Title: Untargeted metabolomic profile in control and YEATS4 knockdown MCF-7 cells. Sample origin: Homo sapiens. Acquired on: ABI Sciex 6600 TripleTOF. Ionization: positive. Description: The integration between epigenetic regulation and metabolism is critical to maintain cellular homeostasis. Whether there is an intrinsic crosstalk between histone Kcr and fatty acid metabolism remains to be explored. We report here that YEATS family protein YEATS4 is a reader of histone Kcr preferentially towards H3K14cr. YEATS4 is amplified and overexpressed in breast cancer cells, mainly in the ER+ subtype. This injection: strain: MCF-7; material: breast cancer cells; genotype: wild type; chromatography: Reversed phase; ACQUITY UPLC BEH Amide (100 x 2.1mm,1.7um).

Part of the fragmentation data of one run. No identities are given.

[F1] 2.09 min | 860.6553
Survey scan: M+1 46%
86.100;0.013  104.107;0.013  184.080;0.430  262.060;0.046
780.585;0.013  789.500;0.013  801.542;0.013  802.561;0.013
803.600;0.013  842.615;0.013  848.655;0.083  860.656;1.000

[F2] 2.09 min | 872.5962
47.070;0.034  64.953;0.034  81.965;0.034  184.080;0.171
185.092;0.034  303.790;0.068  481.563;0.068  600.467;0.068
731.637;0.102  813.527;0.068  817.633;0.068  854.598;0.068
860.644;1.000  872.596;0.501

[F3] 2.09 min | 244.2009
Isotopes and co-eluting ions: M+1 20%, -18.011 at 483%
55.055;0.327  57.071;0.512  67.053;0.427  69.072;0.606
81.073;0.439  83.087;1.000  86.064;0.268  93.079;0.336
95.089;0.716  97.103;0.745  107.089;0.573  121.103;0.520
163.157;0.478  180.182;0.708

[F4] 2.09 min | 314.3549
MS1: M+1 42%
59.039;0.111  60.046;0.223  67.058;0.223  69.070;0.334
71.090;0.111  81.072;0.334  83.089;0.223  120.083;0.223
124.114;0.223  130.066;0.334  136.066;0.223  163.158;0.223
180.180;0.223  314.356;1.000

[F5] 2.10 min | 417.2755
68.920;0.500  71.084;0.500  86.096;1.000  87.099;0.500
101.042;0.500  129.057;1.000  131.070;0.500  136.061;0.500
146.071;0.500  169.098;1.000  170.088;0.500  282.189;1.000
285.107;1.000  314.346;1.000

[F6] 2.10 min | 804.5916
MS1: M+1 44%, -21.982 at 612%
86.099;0.012  184.080;0.402  621.514;0.010  745.501;0.029
796.608;0.031  804.593;1.000

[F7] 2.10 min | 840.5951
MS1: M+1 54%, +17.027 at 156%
51.962;0.058  125.002;0.058  160.059;0.058  184.083;0.516
185.088;0.116  698.541;0.116  699.570;1.000  754.561;0.174
755.553;0.174  782.581;0.116  804.573;0.174  806.599;0.116
808.604;0.116  822.575;0.232

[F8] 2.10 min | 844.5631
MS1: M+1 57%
83.049;0.058  86.098;0.116  184.076;0.174  185.076;0.058
201.988;0.058  240.071;0.058  330.123;0.058  518.325;0.058
540.059;0.058  699.567;0.174  703.580;0.415  785.473;0.488
840.670;0.395  844.558;1.000

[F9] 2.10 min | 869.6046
184.083;0.353  199.779;0.118  268.814;0.118  383.236;0.118
397.272;0.118  432.199;0.118  457.657;0.118  703.602;0.235
728.595;0.235  785.473;0.235  833.587;0.235  844.562;0.585
851.614;0.235  869.597;1.000

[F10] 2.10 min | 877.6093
55.062;0.121  173.918;0.121  184.081;0.241  185.076;0.121
353.837;0.121  444.916;0.121  485.525;0.121  526.603;0.121
535.841;0.121  555.160;0.121  558.799;0.121  859.589;0.241
869.618;0.241  877.602;1.000

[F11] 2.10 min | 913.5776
89.996;0.333  157.955;0.333  183.950;0.333  184.087;0.333
231.025;0.333  236.195;0.333  242.936;0.333  262.060;0.333
305.666;0.333  316.688;0.333  324.676;0.333  406.692;0.333
828.592;1.000  877.560;0.666

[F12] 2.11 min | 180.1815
41.033;0.428  45.036;1.000  55.056;0.500  56.962;0.500
57.072;1.000  77.037;0.500  81.963;0.500  89.065;1.000
91.058;0.500  98.003;0.500  107.052;1.000  112.064;0.500
137.000;0.500  152.067;0.500

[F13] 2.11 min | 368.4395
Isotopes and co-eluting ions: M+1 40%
45.971;0.164  57.066;0.164  62.063;0.164  71.087;0.328
94.052;0.164  109.105;0.328  195.089;0.164  212.249;0.328
230.257;0.492  236.900;0.164  244.158;0.164  253.070;0.164
280.155;0.164  368.439;1.000

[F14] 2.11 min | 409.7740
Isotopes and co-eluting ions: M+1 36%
86.098;0.333  128.046;0.333  163.018;0.333  228.809;0.333
241.816;0.333  246.968;0.333  281.255;0.333  341.194;1.000
343.211;1.000  365.696;0.333  368.429;0.667  369.973;0.333
374.151;0.333  398.983;0.333

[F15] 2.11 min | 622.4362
125.920;0.200  172.987;0.200  174.025;0.200  184.083;1.000
187.197;0.200  220.274;0.200  252.940;0.200  287.085;0.200
288.052;0.200  292.009;0.200  338.243;0.200  340.400;0.200
476.346;0.400  622.432;0.800

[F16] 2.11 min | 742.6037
86.102;0.024  97.106;0.047  104.109;0.024  121.851;0.024
137.132;0.024  162.954;0.024  184.079;1.000  185.072;0.024
245.922;0.024  559.473;0.047  601.541;0.409  622.418;0.047
648.906;0.047  683.420;0.095

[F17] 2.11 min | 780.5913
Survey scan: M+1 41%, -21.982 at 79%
184.079;0.630  780.584;1.000

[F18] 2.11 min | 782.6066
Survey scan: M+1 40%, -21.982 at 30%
184.079;0.627  780.580;0.134  782.604;1.000

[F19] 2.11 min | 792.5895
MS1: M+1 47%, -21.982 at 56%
184.081;0.200  651.558;0.109  782.600;1.000  792.590;0.080

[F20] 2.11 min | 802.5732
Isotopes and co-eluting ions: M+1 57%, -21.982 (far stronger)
86.100;0.021  146.986;0.014  184.079;0.129  185.084;0.014
339.296;0.014  476.318;0.014  526.341;0.014  619.483;0.087
651.551;0.185  743.487;0.240  784.610;0.029  792.594;0.139
800.094;0.021  802.568;1.000

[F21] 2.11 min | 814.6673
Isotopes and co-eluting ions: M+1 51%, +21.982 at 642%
86.098;0.045  184.081;0.740  185.086;0.045  186.081;0.030
504.380;0.030  619.490;0.060  655.506;0.030  673.548;0.099
743.491;0.075  755.487;0.030  771.529;0.030  796.595;0.045
802.572;0.531  814.657;1.000

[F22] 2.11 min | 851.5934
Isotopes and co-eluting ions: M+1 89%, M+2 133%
75.040;0.048  124.842;0.048  184.079;0.607  184.908;0.048
185.089;0.048  225.861;0.048  252.214;0.048  255.946;0.048
529.215;0.095  753.549;0.095  814.673;1.000  821.587;0.095
833.586;0.143  851.593;0.391

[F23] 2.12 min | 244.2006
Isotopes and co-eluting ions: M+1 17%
55.058;0.422  67.058;0.243  69.073;1.000  81.072;0.977
83.089;0.779  93.073;0.436  95.088;0.795  97.103;0.518
107.089;0.670  121.103;0.374  124.116;0.334  130.071;0.274
163.155;0.321  180.184;0.554

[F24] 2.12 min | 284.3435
43.054;0.059  44.051;0.176  45.036;0.059  57.074;0.117
60.081;0.059  69.073;0.117  83.087;0.176  95.090;0.117
107.093;0.117  136.069;0.176  155.087;0.117  210.074;0.117
266.295;0.176  284.341;1.000

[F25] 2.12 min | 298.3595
43.054;0.047  57.078;0.024  61.013;0.071  74.098;0.071
75.025;0.071  82.937;0.024  87.025;0.024  97.035;0.024
103.027;0.024  113.088;0.024  119.036;0.047  136.064;1.000
284.343;0.047  298.359;0.516

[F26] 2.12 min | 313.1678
71.087;0.049  81.074;0.099  91.054;0.099  95.090;0.099
103.060;0.049  109.067;0.049  120.084;1.000  123.086;0.049
136.064;0.771  154.046;0.049  166.096;0.099  258.175;0.099
268.280;0.099  298.356;0.148

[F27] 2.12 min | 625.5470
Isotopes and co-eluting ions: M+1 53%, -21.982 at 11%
51.024;0.046  69.074;0.046  95.086;0.137  111.121;0.091
117.070;0.137  119.087;0.091  120.081;0.091  121.103;0.091
175.158;0.091  203.184;0.091  265.266;0.137  326.128;0.091
339.296;0.359  625.539;1.000

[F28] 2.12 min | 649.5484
89.997;0.096  93.068;0.096  109.098;0.096  117.089;0.096
121.112;0.096  131.089;0.096  134.174;0.096  143.087;0.096
156.104;0.096  159.146;0.096  184.081;0.525  185.076;0.288
625.560;0.288  649.551;1.000

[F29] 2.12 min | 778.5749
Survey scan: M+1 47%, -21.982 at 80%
184.079;0.679  627.562;0.026  637.547;0.016  768.584;0.026
778.571;1.000

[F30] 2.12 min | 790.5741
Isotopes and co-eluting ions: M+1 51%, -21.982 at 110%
184.079;0.157  649.543;1.000  778.579;0.315  790.574;0.121
